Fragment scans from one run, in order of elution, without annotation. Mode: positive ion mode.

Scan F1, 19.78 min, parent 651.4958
327.195 100
397.273 83
651.502 47
635.283 39
226.951 24
398.276 22
243.941 18
328.198 18
649.437 15
107.967 14
575.267 12
467.202 7
158.964 6
260.930 6
89.060 5
109.101 5
137.068 5
347.290 4
483.180 4
277.213 4
604.262 4

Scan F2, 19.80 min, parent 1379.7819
935.567 100
936.570 50
467.203 25
657.344 7
937.571 5
468.207 5

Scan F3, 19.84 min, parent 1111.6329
1111.633 100
1109.619 25
833.408 13
467.203 9
857.409 6
831.399 5
834.418 4
832.401 4
858.410 3
523.163 1
468.208 1
771.498 1
940.592 1

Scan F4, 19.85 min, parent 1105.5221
935.567 100
936.570 61
311.257 11
335.257 11
937.574 8
657.345 6
467.204 5
309.241 5
261.221 4

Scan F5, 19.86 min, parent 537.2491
537.250 100
283.262 76
467.203 19
468.206 9
89.060 6
299.061 6
133.086 5
469.203 4
355.075 4
107.967 3
495.261 3

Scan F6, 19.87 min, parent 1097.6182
1097.618 100
819.394 11
843.394 4
1095.599 4
820.398 4
467.202 3
935.564 2
844.395 2
817.385 2
773.513 1
936.573 1
468.206 1
657.343 1
509.145 1

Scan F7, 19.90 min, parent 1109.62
1109.618 100
831.395 15
467.204 11
937.572 10
857.413 7
939.585 6
832.396 6
311.257 5
1107.602 5
335.257 4
935.572 4
938.565 4
833.409 3
940.600 3
936.577 3
468.207 3
312.261 3
92.046 2
336.258 1
829.383 1
858.417 1
97.029 1

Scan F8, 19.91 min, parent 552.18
467.203 100
550.626 64
468.206 30
355.076 17
205.158 11
459.360 11
550.394 8
460.363 5
107.967 5
469.205 5
119.085 5

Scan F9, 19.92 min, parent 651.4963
327.195 100
397.273 79
635.283 47
651.500 45
226.951 26
243.940 18
328.199 17
398.276 17
107.967 15
575.266 11
604.265 7
158.964 7
277.212 6
467.201 6
137.068 6
89.060 5
175.954 5
483.178 5
260.931 4

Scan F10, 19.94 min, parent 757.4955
195.002 100
467.203 11
563.503 10
564.510 4

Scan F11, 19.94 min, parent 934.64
657.344 100
681.343 38
773.520 15
658.346 14
527.298 13
471.236 12
415.174 10
311.257 6

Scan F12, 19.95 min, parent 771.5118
195.002 100
467.203 29
577.516 9
493.274 8
226.951 7

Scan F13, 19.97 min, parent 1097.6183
1097.618 100
819.395 12
843.394 5
820.400 4
1095.598 4
467.203 3
844.397 2
935.566 2
817.378 1
936.567 1
773.517 1
468.208 1
509.147 1
92.039 1

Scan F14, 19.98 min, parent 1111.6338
1111.633 100
1109.620 21
833.408 11
467.204 11
857.410 6
831.394 5
834.414 4
858.415 3
832.397 2
468.207 2
773.514 2
940.595 2
939.588 2
941.592 1
771.500 1
935.564 1

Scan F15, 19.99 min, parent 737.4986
737.497 100
467.203 18
243.940 4
226.951 4
563.502 3
564.507 3
107.967 1
599.444 1
735.550 1
361.271 1
260.931 1
483.174 1
109.102 1
81.070 1

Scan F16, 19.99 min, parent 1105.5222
935.566 100
936.570 64
311.257 18
335.257 12
467.202 9
937.572 9
657.343 8
309.241 7
571.472 5
261.221 4
145.049 4

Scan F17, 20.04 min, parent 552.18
467.203 100
550.626 54
468.206 31
355.078 13
205.158 7
459.360 6
469.204 5
107.967 4

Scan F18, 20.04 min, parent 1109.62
1109.618 100
467.203 17
831.396 14
939.593 9
937.573 8
857.409 6
1107.599 6
940.593 6
832.392 6
938.571 6
311.257 6
335.257 4
833.413 4
935.570 3
468.208 3
936.576 3
858.411 2
336.258 2
771.494 2
312.261 2
572.474 1
829.378 1

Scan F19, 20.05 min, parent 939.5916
939.591 100
937.572 47
659.352 6
467.203 5
658.349 4
683.350 2
660.356 2

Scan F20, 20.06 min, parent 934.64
657.345 100
681.342 43
415.174 28
527.300 25
471.235 21
773.515 15
658.345 14
563.227 11
581.237 9
528.303 7
682.348 7
731.413 4
619.292 4

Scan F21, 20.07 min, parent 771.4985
195.002 100
771.498 86
467.203 39
493.275 24
519.291 11
577.518 10
226.950 8
494.277 7
578.519 5
196.006 4

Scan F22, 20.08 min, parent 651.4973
649.446 100
327.195 45
397.273 37
226.951 13
328.198 9
398.276 8
243.941 7
107.967 5
467.202 4

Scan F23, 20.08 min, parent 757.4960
195.002 100
467.203 19
563.500 10
468.207 6
564.504 4

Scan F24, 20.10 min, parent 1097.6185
1097.618 100
819.394 11
843.397 4
820.396 4
467.202 4
1095.599 4
935.562 2
844.395 2
817.379 1
773.508 1
936.570 1
468.208 1
509.146 1
818.383 1
657.344 1
92.040 1

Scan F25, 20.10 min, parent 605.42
547.268 100
605.420 75
467.202 6

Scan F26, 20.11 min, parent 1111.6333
1111.632 100
1109.617 21
467.203 14
833.408 13
831.394 5
857.413 5
834.412 4
468.206 3
858.414 3
832.402 2
940.597 2
939.599 2
523.162 1
941.592 1

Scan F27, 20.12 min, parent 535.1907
467.203 100
468.206 24
355.078 14
493.383 8
299.060 5
133.086 4

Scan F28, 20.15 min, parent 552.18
467.203 100
550.626 47
468.206 32
355.078 13
469.204 6
459.360 5
205.158 4

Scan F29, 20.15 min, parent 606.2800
547.268 100
548.271 15
606.280 8

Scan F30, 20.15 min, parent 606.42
547.268 100
548.271 24
606.425 13

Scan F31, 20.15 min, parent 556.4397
89.060 100
133.086 75
177.111 23
71.086 21
85.101 19
57.070 19
73.065 7
117.091 7
257.246 6
97.101 5
87.044 5
111.117 5
134.089 5
99.117 4
130.086 4

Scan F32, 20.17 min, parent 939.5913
939.591 100
937.572 25
467.203 3
658.347 2
659.347 2
683.347 1
771.491 1
661.405 1

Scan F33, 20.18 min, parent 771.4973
771.498 100
195.002 44
493.275 31
467.203 18
519.290 11
494.278 7
577.514 4
520.294 4
226.950 4
578.521 2

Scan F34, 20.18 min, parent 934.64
657.344 100
415.173 61
527.298 44
681.344 40
471.235 40
563.226 22
581.235 17
675.353 14
658.350 14
773.516 13
619.291 13
528.300 13
416.178 12
472.240 10
731.412 9
311.257 8
676.355 8
637.296 7

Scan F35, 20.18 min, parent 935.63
657.344 100
415.174 43
527.298 36
471.236 34
681.343 31
658.347 25
563.226 18
528.303 16
682.346 14
416.176 14
773.516 13
581.236 11
472.236 11
619.288 10
675.349 10
731.414 7
495.289 6
774.516 6
655.327 6

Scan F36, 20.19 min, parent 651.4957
327.195 100
397.273 88
649.445 81
651.503 48
226.950 34
328.198 20
398.276 19
243.941 17
467.203 10
107.967 9
89.060 8
483.177 8
277.212 6
158.963 6
137.068 6
309.275 5
347.289 5
90.977 4

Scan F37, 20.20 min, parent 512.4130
89.060 100
133.086 79
71.086 23
177.111 22
85.101 18
57.070 18
469.204 9
327.199 7
73.065 6
257.246 6
117.091 6
130.086 6
97.101 5
111.117 5
107.967 5
99.117 4
169.194 4
134.089 4
470.205 4

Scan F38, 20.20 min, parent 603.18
467.203 100
468.206 24
355.078 12
601.456 10
89.060 9
133.086 5

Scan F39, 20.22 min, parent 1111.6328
1111.633 100
1109.620 15
467.203 13
833.410 12
857.408 6
834.414 4
831.396 4
940.593 3
939.588 3
468.205 2
858.416 2
941.599 2
832.396 2
773.516 2
771.500 1
772.505 1
629.270 1

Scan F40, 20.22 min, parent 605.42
547.268 100
605.420 22
467.203 4

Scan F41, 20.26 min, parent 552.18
467.203 100
550.626 46
468.206 29
355.078 12
469.203 6

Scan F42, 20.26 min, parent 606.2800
547.268 100
548.272 15
606.284 7
575.263 4
579.295 4

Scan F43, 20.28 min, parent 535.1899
467.203 100
468.206 27
355.078 13
493.384 10

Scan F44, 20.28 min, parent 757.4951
195.002 100
467.203 27
563.502 12
468.206 8
564.503 4

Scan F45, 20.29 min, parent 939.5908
939.591 100
937.573 11
467.205 2
658.349 1
771.498 1
661.404 1
659.351 1

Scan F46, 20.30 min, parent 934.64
415.173 100
657.344 96
527.298 85
471.236 73
563.225 41
681.342 37
581.236 30
528.304 28
619.287 27
731.411 22
675.348 21
416.177 21
472.239 20
564.230 15
732.413 15
676.353 14
773.516 13
583.367 12
219.173 11
682.344 10
639.420 9
658.345 9

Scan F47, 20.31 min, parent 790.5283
313.272 100
561.413 86
267.158 61
562.416 34
467.203 29
249.147 22
314.276 20
323.183 17
593.439 11
468.206 8
268.162 7
603.535 6
137.059 5

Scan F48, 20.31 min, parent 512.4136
89.060 100
133.086 73
469.203 26
71.086 25
177.111 22
85.101 20
57.071 19
470.204 17
107.967 11
327.200 6
173.078 6
357.079 6
73.065 5
97.101 5
99.117 5
107.070 5
130.086 5
117.091 5
134.089 5
111.117 5
257.245 5
87.044 4

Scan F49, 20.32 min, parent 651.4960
327.195 100
397.273 79
651.500 49
226.950 28
398.276 22
309.277 21
328.198 18
649.440 13
243.941 13
579.257 12
467.204 11
158.963 7
107.967 7
277.212 6
89.060 6
133.086 5
621.273 4
347.292 4

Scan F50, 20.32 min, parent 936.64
657.343 100
415.173 87
471.235 67
527.298 62
681.343 49
658.345 41
528.300 34
416.176 34
563.224 33
472.238 30
564.230 17
682.346 17
581.236 16
731.410 15
675.350 14
619.287 14
583.360 12
582.240 12
529.304 12
732.419 11
774.518 11
773.513 11

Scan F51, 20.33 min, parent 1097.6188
1097.618 100
819.394 13
467.203 5
820.399 4
843.393 4
844.399 2
1095.597 2
935.572 2
773.512 1
936.571 1
468.209 1
817.379 1
92.039 1
774.517 1
845.411 1

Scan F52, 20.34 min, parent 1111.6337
1111.633 100
833.410 12
1109.617 10
467.203 10
857.409 6
834.414 5
940.595 4
831.397 3
939.586 3
771.497 2
858.414 2
468.208 2
941.602 2
832.396 2
773.512 2
772.506 1
859.422 1
523.162 1

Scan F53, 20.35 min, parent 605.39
547.268 100
605.398 48
467.203 25
468.207 12
469.202 7
513.333 7

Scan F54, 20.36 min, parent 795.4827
795.482 100
321.166 31
322.168 5
497.307 5
539.243 5
633.429 3
195.002 3
467.202 2
198.973 2
540.248 2

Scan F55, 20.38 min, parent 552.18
467.203 100
550.626 49
468.206 31
355.078 13
469.204 7

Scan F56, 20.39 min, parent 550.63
467.203 100
550.626 49
355.078 12
468.206 8
107.967 4

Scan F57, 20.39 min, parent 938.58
936.568 100
938.577 37
658.347 15
467.203 8
682.345 7
657.344 7
659.346 6

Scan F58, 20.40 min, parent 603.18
467.203 100
468.206 24
355.078 11
601.457 7

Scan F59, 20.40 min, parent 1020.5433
935.566 100
936.570 61
467.203 13
657.340 8
937.568 5

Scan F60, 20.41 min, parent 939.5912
939.591 100
937.572 10
467.205 2
771.498 2
661.404 1
658.349 1
92.039 1
662.408 1

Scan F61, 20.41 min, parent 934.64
415.173 100
527.298 81
471.235 78
657.343 68
563.225 36
681.343 27
581.236 26
528.301 24
416.176 24
619.290 24
675.351 21
472.238 20
731.412 19
583.361 14
564.228 13
259.168 12
773.514 11
658.346 10
676.356 9
639.423 9
620.294 8
582.240 8

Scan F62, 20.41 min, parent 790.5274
313.272 100
561.412 84
267.158 56
562.416 35
249.147 28
314.276 20
323.184 20
593.438 13
467.202 9
268.161 8
137.059 5
250.151 5
221.153 4
324.187 4

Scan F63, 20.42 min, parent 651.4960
327.195 100
397.273 89
651.499 55
579.258 47
226.950 35
594.280 25
398.276 24
328.198 19
243.940 17
535.268 16
621.268 15
593.273 15
467.202 12
309.277 10
158.964 9
107.967 9
375.114 6
649.436 5
89.060 5
137.068 5
277.214 5
90.977 5

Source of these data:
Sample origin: Nostoc punctiforme
MS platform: Q Exactive
Preparation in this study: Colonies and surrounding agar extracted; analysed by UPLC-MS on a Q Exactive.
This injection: strain: ATCC 29133 (PCC 73102); extract: agar surrounding colonies; genotype: pks2 knockout
Dataset: Nostoc punctiforme ATCC 29133
Accession: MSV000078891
